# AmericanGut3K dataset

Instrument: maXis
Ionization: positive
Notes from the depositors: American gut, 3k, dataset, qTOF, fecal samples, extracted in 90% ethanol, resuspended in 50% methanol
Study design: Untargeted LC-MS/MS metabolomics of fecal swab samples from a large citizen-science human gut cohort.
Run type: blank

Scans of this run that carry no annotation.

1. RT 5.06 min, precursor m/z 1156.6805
mz = [167.0154, 212.1355, 212.1682, 327.1634, 356.2275, 425.2480, 426.2459, 443.2617, 488.2702, 538.3193, 539.3323, 556.3289, 601.3448, 601.3721, 611.3358, 669.4244, 858.4957, 859.5134, 899.5198, 945.5403, 947.5141, 1156.6759];
intensity = [9.47, 13.90, 16.86, 13.01, 10.06, 8.87, 13.90, 20.41, 15.98, 19.82, 11.54, 13.01, 12.72, 11.83, 8.87, 13.61, 10.06, 11.83, 9.47, 14.79, 14.20, 100.00];

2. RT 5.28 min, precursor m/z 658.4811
mz = [101.0942, 115.0736, 117.0910, 132.9765, 135.0780, 135.0945, 136.1040, 175.1329, 233.1754, 291.2169, 294.9775, 309.2174, 338.3843, 350.2577, 367.2091, 367.2730, 407.2998, 454.9955, 541.3798, 575.6547, 622.1771, 658.4877];
intensity = [13.16, 7.46, 100.00, 5.92, 7.46, 5.26, 5.70, 74.80, 30.93, 20.62, 8.11, 7.02, 5.70, 5.92, 6.14, 4.82, 16.66, 7.89, 6.58, 5.04, 7.89, 14.92];

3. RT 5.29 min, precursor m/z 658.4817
mz = [99.0815, 101.0954, 115.0755, 117.0902, 118.0944, 119.0871, 175.1327, 176.1369, 233.1755, 234.1806, 291.2152, 349.2318, 349.2659, 350.2801, 356.9803, 407.3119, 523.3968, 593.0037, 598.1752, 616.0413, 656.4802, 658.4832];
intensity = [7.75, 6.98, 13.95, 97.95, 13.44, 6.72, 100.00, 10.60, 38.77, 26.88, 18.86, 9.30, 10.33, 9.30, 7.50, 7.75, 7.75, 8.53, 6.72, 8.01, 6.98, 18.35];

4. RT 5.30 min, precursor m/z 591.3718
mz = [77.0604, 115.0741, 170.0535, 175.1348, 195.0353, 200.0034, 257.1431, 313.1942, 329.0703, 335.2097, 384.9525, 420.7639, 429.2807, 450.2205, 479.0163, 524.9078, 545.3199, 545.3687, 546.3723, 581.8933, 589.4182, 591.3719];
intensity = [5.10, 8.76, 3.53, 2.61, 3.53, 3.40, 3.27, 3.53, 4.84, 3.40, 4.57, 2.75, 2.75, 3.27, 2.48, 3.66, 6.40, 10.98, 3.79, 4.05, 3.01, 100.00];

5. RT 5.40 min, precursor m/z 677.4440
mz = [117.0840, 144.0776, 228.9926, 236.9195, 325.7630, 359.2863, 397.7106, 431.0485, 451.1811, 481.2075, 508.1234, 531.9741, 635.3538, 639.0308, 649.5091, 677.4474];
intensity = [10.25, 24.35, 11.54, 14.75, 17.94, 16.66, 11.54, 11.54, 15.38, 21.15, 14.10, 17.94, 10.89, 11.54, 15.38, 100.00];

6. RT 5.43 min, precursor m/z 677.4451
mz = [115.9560, 116.0815, 131.0351, 173.1143, 185.1273, 196.0718, 239.9017, 279.1323, 280.0385, 340.8419, 412.9397, 451.0998, 461.0410, 517.3824, 527.0250, 558.9733, 613.4723, 615.1526, 626.9104, 648.0513, 673.5019, 677.4429];
intensity = [6.62, 6.62, 4.76, 7.14, 5.29, 6.09, 6.88, 4.76, 9.26, 8.20, 6.09, 9.52, 6.35, 5.55, 5.82, 5.55, 8.73, 9.79, 13.23, 6.62, 6.88, 100.00];

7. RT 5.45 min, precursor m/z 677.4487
mz = [255.2113, 339.2205, 414.4013, 417.0148, 451.2721, 484.7704, 502.0298, 507.0717, 515.0084, 517.0380, 532.9729, 534.9255, 574.9903, 590.0395, 624.5545, 651.9991, 674.3709, 677.4415];
intensity = [11.44, 6.92, 4.79, 4.79, 4.52, 7.45, 6.38, 5.32, 4.25, 6.92, 6.65, 6.38, 4.79, 6.12, 9.58, 15.69, 7.45, 100.00];

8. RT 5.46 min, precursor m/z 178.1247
mz = [91.0553, 107.0843, 119.0471, 178.1221];
intensity = [18.02, 9.30, 21.80, 100.00];

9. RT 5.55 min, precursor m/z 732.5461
mz = [117.0912, 119.0869, 167.1055, 175.1012, 245.0807, 252.2369, 310.3114, 337.2515, 389.2589, 395.2276, 429.2865, 437.1943, 503.3219, 524.3914, 543.3651, 588.0049, 630.0486, 646.9757, 649.9847, 660.3566, 729.4851, 732.5548];
intensity = [18.52, 15.55, 12.60, 14.82, 31.86, 24.44, 17.04, 26.66, 14.07, 13.33, 14.82, 16.30, 13.33, 18.52, 15.55, 19.26, 13.33, 12.60, 15.55, 16.30, 12.60, 100.00];

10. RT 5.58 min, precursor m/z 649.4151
mz = [136.9182, 155.0147, 176.0979, 182.9824, 263.0515, 317.0582, 322.0861, 323.8703, 331.1336, 436.1832, 519.0592, 519.1987, 526.2404, 541.5259, 577.2545, 602.0023, 602.0781, 603.4091, 606.4089, 614.0264, 646.6683, 649.4126];
intensity = [5.42, 4.07, 4.07, 3.90, 3.56, 3.56, 4.41, 3.90, 3.73, 4.24, 3.56, 3.73, 3.39, 4.07, 4.92, 4.07, 3.22, 4.75, 4.58, 4.41, 5.08, 100.00];

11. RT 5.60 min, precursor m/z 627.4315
mz = [87.0453, 115.0749, 115.9600, 117.0917, 166.0069, 166.9512, 175.1225, 203.1320, 233.0266, 233.1715, 242.2879, 250.9251, 285.1378, 314.8545, 415.2466, 524.6695, 540.2189, 542.0197, 560.0345, 624.0319, 625.1851, 625.2412];
intensity = [62.50, 8.54, 7.01, 17.99, 10.36, 7.32, 11.89, 8.23, 8.84, 8.54, 12.19, 9.15, 8.54, 7.01, 7.62, 8.23, 7.62, 7.93, 9.75, 100.00, 11.89, 13.72];

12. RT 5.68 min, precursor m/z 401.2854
mz = [151.1116, 182.0809, 202.0984, 248.0036, 295.1413, 315.9850, 325.2166, 339.2231, 357.0043, 382.0182, 399.1822, 399.2308, 401.2886];
intensity = [8.33, 7.74, 4.76, 7.44, 7.14, 10.12, 10.12, 7.74, 11.90, 8.93, 6.85, 7.14, 100.00];

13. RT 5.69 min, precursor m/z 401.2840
mz = [115.9615, 133.9682, 192.9474, 209.0269, 225.9486, 257.1108, 268.9909, 282.8805, 283.2505, 303.0838, 303.1221, 326.9855, 332.9686, 335.9921, 341.0405, 367.9988, 381.2776, 385.3054, 399.1729, 399.3124, 401.2837];
intensity = [11.08, 7.65, 5.54, 4.22, 9.76, 5.01, 5.01, 4.75, 5.54, 4.75, 5.28, 6.07, 5.54, 7.65, 6.07, 8.97, 7.39, 5.54, 6.60, 7.65, 100.00];

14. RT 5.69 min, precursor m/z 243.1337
mz = [135.9688, 243.1365];
intensity = [19.85, 100.00];

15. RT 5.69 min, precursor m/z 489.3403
mz = [182.9977, 257.0144, 265.9134, 277.0136, 369.9839, 451.1974, 475.5826, 489.3383];
intensity = [6.47, 5.18, 12.62, 10.68, 5.18, 5.18, 13.59, 100.00];

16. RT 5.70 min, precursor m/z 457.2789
mz = [115.0720, 220.1226, 276.0409, 295.0373, 341.2753, 356.8667, 358.2345, 377.1523, 396.0113, 414.5038, 432.0115, 435.0455, 454.8510, 457.2764];
intensity = [4.71, 4.71, 4.14, 3.96, 6.03, 3.39, 3.58, 3.77, 6.40, 4.71, 3.58, 4.14, 4.14, 100.00];

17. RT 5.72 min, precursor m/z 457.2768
mz = [77.0035, 80.9470, 103.0358, 129.0494, 136.1092, 149.0116, 222.1558, 235.0837, 245.1049, 331.4081, 361.7961, 369.2303, 395.1654, 411.2712, 412.2737, 413.2892, 416.9379, 419.2309, 433.0535, 443.1281, 457.2779];
intensity = [8.64, 5.61, 7.71, 7.48, 5.84, 7.01, 5.37, 4.21, 4.44, 5.14, 6.08, 3.74, 5.61, 9.34, 3.97, 4.44, 5.37, 8.88, 6.08, 5.61, 100.00];

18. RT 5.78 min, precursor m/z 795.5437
mz = [117.0899, 139.0350, 204.9025, 356.8139, 360.0612, 381.1636, 405.2589, 438.1914, 471.0197, 585.0621, 599.2609, 680.0073, 701.0373, 754.0590, 755.0969, 763.9132, 791.6048, 792.6099, 793.5562, 795.5349];
intensity = [6.71, 4.96, 7.29, 6.99, 4.96, 6.41, 7.29, 7.29, 5.54, 9.91, 6.99, 6.41, 7.29, 6.41, 4.67, 12.24, 6.41, 8.45, 10.50, 100.00];

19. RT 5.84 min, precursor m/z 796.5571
mz = [158.9062, 166.0908, 327.8556, 377.0193, 381.2490, 447.2689, 448.3357, 470.0385, 524.7388, 604.9354, 626.4525, 642.9308, 703.9824, 720.1784, 756.7702, 760.8093, 769.2849, 774.0366, 777.0253, 792.6030, 794.3315, 796.5455];
intensity = [2.83, 2.29, 2.07, 3.05, 7.19, 1.85, 2.94, 2.07, 2.83, 1.85, 2.40, 2.07, 1.74, 1.96, 1.74, 2.07, 1.96, 2.40, 4.36, 5.23, 2.61, 100.00];

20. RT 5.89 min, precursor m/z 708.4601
mz = [177.0949, 226.9457, 281.1063, 366.9049, 367.1319, 414.2221, 457.3596, 505.3304, 506.1073, 539.2070, 585.2720, 605.0288, 621.0734, 661.4575, 662.4669, 665.0618, 683.0410, 705.5040, 708.4625];
intensity = [10.44, 8.79, 13.73, 8.79, 9.89, 9.34, 9.89, 12.08, 9.89, 8.79, 9.34, 20.33, 9.34, 16.49, 11.54, 15.38, 12.08, 11.54, 100.00];

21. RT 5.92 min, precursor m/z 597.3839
mz = [87.0435, 101.1033, 117.0864, 145.0837, 157.1270, 158.1268, 203.1355, 249.0992, 261.1742, 263.1004, 337.2217, 409.3252, 498.0665, 509.0245, 550.9451, 578.9969];
intensity = [100.00, 7.97, 4.87, 11.51, 8.40, 4.87, 9.95, 6.41, 4.64, 4.43, 4.20, 6.20, 5.75, 10.40, 7.75, 5.97];

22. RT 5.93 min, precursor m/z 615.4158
mz = [87.0232, 87.0450, 126.1096, 181.0716, 203.1286, 241.1061, 245.0449, 277.0362, 289.9272, 291.9352, 295.8682, 305.2464, 319.1777, 319.2136, 337.2062, 349.9588, 447.0175, 514.4219, 527.3638, 557.0508, 573.3600, 612.5811];
intensity = [16.43, 100.00, 14.38, 24.65, 20.54, 23.97, 17.12, 14.38, 18.48, 16.43, 15.06, 15.06, 19.18, 26.01, 17.80, 20.54, 15.06, 14.38, 14.38, 18.48, 28.76, 17.80];

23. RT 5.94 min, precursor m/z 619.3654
mz = [212.9122, 243.9424, 245.9376, 246.9201, 247.9297, 248.9163, 265.9422, 287.9472, 288.9349, 289.9437, 311.9464, 331.9544, 351.9618, 393.9710, 413.9751, 455.9858, 475.9994, 477.9898, 540.0093, 558.0144, 573.3618, 619.3660];
intensity = [8.23, 10.36, 26.93, 10.00, 15.86, 8.82, 7.99, 11.90, 9.94, 24.67, 8.52, 12.66, 10.89, 16.15, 14.79, 12.66, 17.16, 15.62, 40.19, 22.96, 8.34, 100.00];

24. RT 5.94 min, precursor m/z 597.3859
mz = [87.0440, 109.0996, 117.0936, 145.0842, 193.1458, 203.1259, 204.1306, 233.1704, 261.1656, 263.0392, 273.0100, 304.3156, 311.2107, 319.2083, 323.2410, 338.2157, 574.0226, 581.3876, 595.3670];
intensity = [100.00, 6.84, 7.49, 6.51, 11.72, 14.66, 8.14, 8.80, 18.90, 5.54, 8.80, 5.86, 8.14, 8.14, 6.19, 6.51, 11.08, 5.86, 7.17];

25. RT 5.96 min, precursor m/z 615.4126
mz = [87.0434, 116.0747, 186.9651, 203.1258, 217.1813, 227.9247, 261.1650, 265.9432, 269.9465, 288.0392, 288.9164, 293.2264, 310.9286, 320.2076, 350.9465, 357.1961, 371.9651, 459.2678, 515.3209, 573.3582, 598.3948, 615.4178];
intensity = [100.00, 22.64, 22.64, 23.58, 24.52, 24.52, 22.64, 21.70, 23.58, 24.52, 23.58, 29.24, 27.36, 24.52, 37.75, 38.67, 26.42, 22.64, 35.86, 67.90, 33.02, 70.74];

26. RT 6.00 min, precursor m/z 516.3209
mz = [228.0588, 278.1883, 333.0157, 349.3304, 399.3093, 427.2649, 449.9790, 458.0125, 469.3373, 469.9868, 470.3010, 472.1903, 475.9316, 479.3276, 500.3272, 513.3196, 513.8047, 514.3600, 516.3205];
intensity = [20.31, 16.54, 12.02, 16.54, 15.03, 14.28, 18.04, 23.30, 28.56, 19.54, 15.79, 12.02, 18.04, 16.54, 19.54, 24.81, 28.56, 21.80, 100.00];

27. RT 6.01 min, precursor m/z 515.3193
mz = [157.1198, 170.9977, 196.1092, 446.3907, 456.1760, 468.2847, 469.2672, 469.3099, 470.3133, 471.1618, 473.2800, 477.1112, 502.1490, 512.3834, 513.2831, 515.3237];
intensity = [5.08, 4.81, 7.22, 6.95, 9.36, 6.68, 4.28, 10.16, 10.96, 7.49, 4.54, 5.35, 6.68, 5.08, 4.28, 100.00];

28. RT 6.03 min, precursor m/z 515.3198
mz = [135.0810, 142.0278, 195.0965, 250.8493, 351.1902, 395.2793, 411.2758, 427.2658, 432.9073, 463.5051, 469.3177, 470.3152, 479.2485, 503.0087, 506.3264, 515.3218];
intensity = [5.15, 5.45, 7.57, 4.85, 6.37, 6.97, 12.43, 5.45, 6.67, 7.57, 14.84, 14.25, 6.37, 6.37, 6.06, 100.00];

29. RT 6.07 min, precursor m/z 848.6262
mz = [117.0883, 118.9405, 119.0839, 175.1308, 227.2025, 349.0146, 360.8994, 383.1001, 488.3331, 505.3586, 525.4966, 527.0630, 603.3889, 657.4738, 711.4622, 785.3372, 807.0129, 809.0242, 831.5454, 831.6028, 834.1683, 848.6191];
intensity = [50.24, 8.97, 8.07, 16.59, 7.62, 10.76, 9.86, 8.97, 10.31, 10.76, 12.56, 15.25, 12.11, 9.42, 8.07, 12.56, 8.07, 16.59, 7.62, 15.70, 15.70, 100.00];

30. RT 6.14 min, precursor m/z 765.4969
mz = [212.8914, 247.8822, 255.0541, 279.1590, 293.1740, 390.0244, 417.1370, 420.1712, 573.3516, 591.9377, 627.3129, 682.9060, 687.3954, 723.0499, 727.8489, 749.2348, 761.5455, 762.5504, 763.8536, 765.4973];
intensity = [6.27, 4.71, 4.71, 3.33, 4.12, 3.73, 6.86, 3.92, 4.51, 5.10, 4.12, 3.92, 3.92, 4.12, 3.14, 8.04, 5.10, 5.29, 3.73, 100.00];
